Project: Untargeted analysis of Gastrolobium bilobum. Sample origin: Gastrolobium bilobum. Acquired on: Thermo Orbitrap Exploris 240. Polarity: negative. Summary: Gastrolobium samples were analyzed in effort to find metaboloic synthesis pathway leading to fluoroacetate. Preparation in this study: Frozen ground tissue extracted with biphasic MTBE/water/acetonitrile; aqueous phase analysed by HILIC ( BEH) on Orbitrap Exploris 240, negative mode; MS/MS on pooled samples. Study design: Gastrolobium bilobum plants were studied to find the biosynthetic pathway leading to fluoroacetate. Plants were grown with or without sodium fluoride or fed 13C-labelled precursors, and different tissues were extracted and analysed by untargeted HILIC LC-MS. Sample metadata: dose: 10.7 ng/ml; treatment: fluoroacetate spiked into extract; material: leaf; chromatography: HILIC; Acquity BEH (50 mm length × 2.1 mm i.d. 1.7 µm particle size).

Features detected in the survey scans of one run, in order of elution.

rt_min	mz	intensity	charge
1.49	361.0732	1.6e5	-
1.50	388.0920	4.0e5	1
1.50	371.1017	2.1e5	-
1.50	138.8601	1.1e5	-
1.50	439.0895	5.8e4	-
1.50	363.0700	5.4e4	-
1.50	342.1042	1.8e5	-
1.50	98.9068	1.0e5	-
1.50	348.8592	5.1e4	-
1.50	251.0207	1.3e5	-
1.50	269.0314	1.8e5	-
1.50	392.1198	5.7e4	-
1.51	261.0003	9.7e4	-
1.51	297.1191	7.6e4	-
1.51	222.9346	6.4e4	-
1.51	215.0392	5.0e4	-
1.51	68.9957	1.8e5	-
1.51	423.1430	9.1e4	-
1.51	436.1097	7.9e4	-
1.51	390.1077	5.7e4	-
1.51	182.9993	5.6e4	-
1.51	450.1617	2.7e5	1
1.51	165.0226	1.4e5	-
1.51	355.0094	1.4e5	-
1.51	267.0835	7.3e4	-
1.51	630.1311	6.5e4	-
1.51	287.0902	6.3e4	-
1.51	314.1094	5.9e4	-
1.51	184.9843	4.7e4	-
1.51	204.0878	2.4e5	-
1.52	175.0247	9.8e4	-
1.52	214.0721	4.8e4	-
1.52	376.0886	2.8e5	-
1.52	656.1470	2.5e5	1
1.52	629.1279	2.3e5	-
1.52	235.0823	2.2e5	-
1.52	122.0611	9.0e4	-
1.52	309.9342	1.2e5	-
1.52	631.1254	9.9e4	-
1.52	287.0079	7.4e4	-
1.52	311.9315	6.0e4	-
1.53	94.9808	3.3e5	-
1.53	182.9779	6.2e4	-
1.53	411.1297	5.5e4	-
1.53	449.2025	5.4e4	-
1.53	188.0353	5.6e5	1
1.53	93.0079	5.2e5	-
1.53	531.1719	8.2e4	-
1.53	330.8070	6.4e4	-
1.53	283.9865	4.9e4	-
1.53	144.0455	5.6e4	-
1.53	413.2181	5.5e4	-
1.53	197.8898	1.6e5	-
1.54	343.0803	7.0e4	-
1.54	173.0455	5.7e4	-
1.54	145.0142	7.2e4	-
1.54	181.0176	5.2e5	1
1.54	157.8720	1.3e5	-
1.54	370.0994	1.0e5	-
1.54	209.0667	6.4e4	-
1.54	192.0336	6.3e4	-
1.54	351.1198	1.4e5	-
1.54	407.1098	1.2e5	-
1.54	326.8300	6.3e4	-
1.54	191.0561	5.3e4	-
1.54	159.8693	5.2e4	-
1.55	214.8800	3.1e5	-
1.55	401.1090	1.4e5	-
1.55	418.0991	1.2e5	-
1.55	391.0802	1.2e5	-
1.55	216.8770	1.1e5	-
1.55	316.8742	6.4e4	-
1.55	173.0044	6.0e4	-
1.55	68.0142	4.6e4	-
1.55	472.8336	6.4e4	-
1.55	388.8412	5.6e4	-
1.55	257.0433	2.0e5	-
1.55	199.0378	1.5e5	-
1.55	376.8125	9.4e4	-
1.55	408.8230	8.8e4	-
1.55	337.8434	7.2e4	-
1.55	188.8876	5.1e4	-
1.55	230.1034	4.8e4	-
1.55	252.0502	4.6e4	-
1.55	364.8720	4.6e4	-
1.55	340.8374	1.5e5	-
1.55	388.0886	1.1e5	-
1.55	247.0724	1.0e5	-
1.55	143.8652	8.2e4	-
1.55	190.9340	5.1e4	-
1.55	287.0021	4.9e4	-
1.55	378.8101	4.6e4	-
1.56	284.0624	2.4e5	-
1.56	221.0666	1.4e5	-
1.56	245.9842	1.3e5	-
1.56	371.0982	8.9e4	-
1.56	199.8869	7.5e4	-
1.56	189.0339	7.5e4	-
1.56	366.8572	5.2e4	-
1.56	133.0506	3.8e5	-
1.56	386.8412	2.3e5	-
1.56	231.9375	1.5e5	-
1.56	259.0402	1.3e5	-
1.56	240.8709	6.7e4	-
1.56	243.1713	5.8e4	-
1.56	461.1662	5.6e4	-
1.56	336.8588	1.5e5	-
1.56	361.0695	1.1e5	-
1.56	277.1555	9.4e4	-
1.56	182.8967	1.1e5	-
1.56	252.0184	9.8e4	-
1.56	342.8364	6.4e4	-
1.56	254.0068	4.9e4	-
1.57	174.8649	6.4e4	-
1.57	190.8586	5.9e4	-
1.57	339.8383	5.3e5	-
1.57	146.9659	2.3e5	-
1.57	231.9467	8.6e4	-
1.57	236.8305	6.6e4	-
1.57	194.9243	6.0e4	-
1.57	140.9861	4.8e4	-
1.57	188.9331	1.0e5	-
1.57	126.9050	9.0e4	-
1.57	387.1664	6.6e4	-
1.57	406.0985	6.0e4	-
1.57	137.9867	5.7e4	-
1.57	63.9926	4.6e4	-
1.58	91.0001	5.6e5	-
1.58	185.0222	1.4e5	-
1.58	318.9798	1.4e5	-
1.58	267.0734	1.4e5	-
1.58	244.0827	7.7e4	-
1.58	274.8905	5.4e4	-
1.58	258.9234	4.7e4	-
1.58	180.8996	3.3e5	-
1.58	469.1118	2.6e5	1
1.58	496.1306	2.3e5	-
1.58	479.1405	1.4e5	-
1.58	136.9098	1.0e5	-
1.58	229.8743	5.4e4	-
1.58	197.8522	5.5e4	-
1.58	238.8583	5.5e4	-
1.58	325.1840	4.9e4	-
1.58	166.9937	4.9e4	-
1.58	133.0506	5.3e5	1
1.58	191.0197	2.3e5	-
1.58	244.9854	1.2e5	-
1.59	341.8352	2.0e5	-
1.59	178.8152	5.8e4	-
1.59	356.0834	5.7e4	-
1.59	404.8464	5.6e4	-
1.59	285.9086	1.0e5	-
1.59	248.8872	9.2e4	-
1.59	161.0092	8.6e4	-
1.59	88.0040	5.1e4	-
1.59	183.9919	3.1e5	1
1.59	212.9792	1.5e5	-
1.59	210.9832	9.9e4	-
1.59	159.8694	5.5e4	-
1.59	122.9755	5.3e4	-
1.59	327.8588	5.2e4	-
1.59	384.8459	5.0e4	-
1.59	323.9008	4.6e4	-
1.60	155.8742	2.0e5	-
1.60	335.8910	1.7e5	-
1.60	325.0779	9.8e4	-
1.60	207.9186	9.2e4	-
1.60	275.8797	8.3e4	-
1.60	230.9406	5.4e4	-
1.60	194.9886	8.1e4	-
1.60	207.0510	5.3e4	-
1.60	342.0676	4.9e4	-
1.60	202.9290	5.1e4	-
1.60	192.9002	4.7e4	-
1.60	273.0747	1.7e5	-
1.60	300.0938	1.3e5	-
1.60	283.1036	1.3e5	-
1.60	123.9021	1.1e5	-
1.60	275.0718	7.0e4	-
1.60	163.9857	6.1e4	-
1.60	230.7661	5.9e4	-
1.61	395.1308	3.1e5	-
1.61	332.1350	1.7e5	-
1.61	438.1253	1.5e5	-
1.61	411.1062	1.4e5	-
1.61	370.1089	1.2e5	-
1.61	421.1353	9.5e4	-
1.61	446.1282	8.4e4	-
1.61	129.9758	5.5e4	-
1.61	190.8883	5.3e4	-
1.61	255.9266	5.1e4	-
1.61	133.0506	5.2e5	-
1.61	378.1406	4.5e5	1
1.61	368.1119	2.7e5	-
1.61	342.8772	6.1e4	-
1.61	125.8999	5.0e4	-
1.61	168.9894	8.4e4	-
1.61	141.9364	5.7e4	-
1.61	347.8327	4.7e4	-
1.61	293.0491	3.2e5	-
